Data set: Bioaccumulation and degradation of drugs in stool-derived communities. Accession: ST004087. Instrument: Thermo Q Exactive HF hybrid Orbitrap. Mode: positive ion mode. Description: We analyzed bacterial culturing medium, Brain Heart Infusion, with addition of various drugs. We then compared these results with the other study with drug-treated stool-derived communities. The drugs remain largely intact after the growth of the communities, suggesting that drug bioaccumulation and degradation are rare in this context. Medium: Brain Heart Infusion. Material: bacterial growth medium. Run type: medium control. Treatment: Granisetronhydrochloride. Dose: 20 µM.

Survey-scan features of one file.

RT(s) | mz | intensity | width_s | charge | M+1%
129 | 226.1070 | 3.7e5 | 2 | - | -
129 | 754.4492 | 7.3e5 | 2 | - | -
129 | 118.0976 | 6.9e5 | 2 | - | -
129 | 396.2240 | 5.4e5 | 3 | - | -
129 | 297.1811 | 4.6e5 | 3 | - | -
129 | 304.1655 | 2.0e6 | 3 | - | -
129 | 294.1674 | 1.7e6 | 1 | - | -
129 | 335.0437 | 1.1e6 | 4 | - | -
129 | 479.2867 | 7.2e5 | 3 | - | -
129 | 680.3985 | 7.0e5 | 3 | - | -
129 | 157.1336 | 3.8e5 | 2 | - | -
130 | 235.1299 | 4.7e6 | 2 | - | -
130 | 725.3983 | 4.4e6 | 2 | 1 | 34
130 | 293.1720 | 3.0e6 | 2 | - | -
130 | 257.1007 | 2.1e6 | 2 | - | -
130 | 72.0812 | 2.0e6 | 13 | - | -
130 | 513.2686 | 1.3e6 | 2 | - | -
130 | 117.1024 | 1.2e6 | 2 | - | -
130 | 550.3358 | 1.1e6 | 2 | - | -
130 | 202.1550 | 1.1e6 | 3 | - | -
130 | 207.1237 | 8.9e5 | 2 | - | -
130 | 217.1545 | 8.8e5 | 2 | - | -
130 | 563.3379 | 6.8e5 | 1 | - | -
130 | 273.2176 | 6.3e5 | 2 | - | -
130 | 497.3448 | 5.0e5 | 5 | 1 | 52
130 | 758.4545 | 4.8e5 | 2 | - | -
130 | 385.2083 | 4.6e5 | 5 | - | -
130 | 253.1183 | 4.5e5 | 4 | - | -
130 | 667.3548 | 3.8e5 | 2 | - | -
130 | 524.3444 | 3.9e6 | 3 | 1 | 30
130 | 229.1547 | 1.9e6 | 3 | - | -
130 | 126.0663 | 1.4e6 | 3 | - | -
130 | 433.2446 | 1.3e6 | 3 | 1 | 16
130 | 326.1710 | 1.2e6 | 7 | - | -
130 | 549.3396 | 1.2e6 | 3 | - | -
130 | 76.0761 | 1.2e6 | 3 | - | -
130 | 374.2760 | 9.9e5 | 2 | - | -
130 | 236.1369 | 9.8e5 | 2 | - | -
130 | 158.0965 | 8.8e5 | 2 | - | -
130 | 214.1072 | 7.5e5 | 3 | - | -
130 | 220.1081 | 6.7e5 | 2 | - | -
130 | 271.1401 | 6.1e5 | 4 | - | -
130 | 582.3967 | 5.1e5 | 3 | - | -
130 | 630.3616 | 4.9e5 | 5 | - | -
130 | 122.8198 | 4.6e5 | 2 | - | -
130 | 546.3270 | 4.5e5 | 3 | - | -
130 | 728.4342 | 4.3e5 | 2 | - | -
130 | 292.1179 | 3.9e5 | 3 | - | -
130 | 255.1337 | 3.7e5 | 8 | - | -
131 | 631.3199 | 3.4e6 | 2 | 1 | 32
131 | 360.1948 | 3.3e6 | 6 | 1 | 16
131 | 581.3659 | 2.6e6 | 2 | 1 | 37
131 | 386.1683 | 2.0e6 | 2 | - | -
131 | 657.3968 | 2.0e6 | 2 | 1 | 35
131 | 173.1284 | 1.5e6 | 3 | - | -
131 | 399.2596 | 1.5e6 | 5 | 1 | 26
131 | 282.1563 | 1.4e6 | 3 | - | -
131 | 422.2397 | 1.3e6 | 2 | - | -
131 | 602.3662 | 1.1e6 | 3 | - | -
131 | 346.2338 | 9.3e5 | 4 | - | -
131 | 413.2756 | 7.8e5 | 5 | - | -
131 | 401.2757 | 7.2e5 | 3 | - | -
131 | 732.4644 | 6.3e5 | 2 | - | -
131 | 253.1542 | 6.3e5 | 3 | - | -
131 | 616.3813 | 5.9e5 | 2 | - | -
131 | 445.3019 | 5.3e5 | 3 | - | -
131 | 498.3282 | 4.9e5 | 4 | - | -
131 | 171.1128 | 4.8e5 | 8 | - | -
131 | 507.2090 | 4.4e5 | 5 | - | -
131 | 414.1873 | 4.3e5 | 4 | - | -
131 | 170.0811 | 4.1e5 | 3 | - | -
131 | 425.2758 | 4.1e5 | 3 | - | -
131 | 553.2981 | 4.1e5 | 5 | - | -
131 | 276.1707 | 3.5e6 | 2 | 1 | 13
131 | 393.2357 | 3.0e6 | 2 | - | -
131 | 221.1033 | 2.8e6 | 2 | - | -
131 | 638.3873 | 2.0e6 | 2 | - | -
131 | 225.1597 | 1.2e6 | 2 | - | -
131 | 315.1915 | 9.2e5 | 3 | - | -
131 | 399.2733 | 8.4e5 | 2 | - | -
131 | 289.2236 | 6.5e5 | 2 | - | -
131 | 60.5459 | 5.1e5 | 3 | - | -
131 | 314.1499 | 4.0e5 | 3 | - | -
131 | 145.0971 | 3.8e5 | 2 | - | -
131 | 60.5469 | 3.8e5 | 3 | - | -
131 | 282.1814 | 3.6e5 | 6 | - | -
132 | 455.2614 | 4.8e6 | 2 | 1 | 19
132 | 207.0877 | 4.1e6 | 2 | - | -
132 | 229.0641 | 3.2e6 | 3 | 1 | 12
132 | 303.1062 | 3.0e6 | 2 | - | -
132 | 376.1604 | 1.7e6 | 2 | 1 | 21
132 | 461.3335 | 1.5e6 | 2 | - | -
132 | 305.1495 | 1.3e6 | 2 | - | -
132 | 548.2577 | 1.2e6 | 2 | - | -
132 | 378.1659 | 1.2e6 | 2 | - | -
132 | 259.1653 | 9.6e5 | 3 | - | -
132 | 321.1447 | 8.6e5 | 2 | - | -
132 | 618.3608 | 7.6e5 | 3 | - | -
132 | 240.1229 | 7.2e5 | 3 | - | -
132 | 181.0720 | 6.8e5 | 2 | - | -
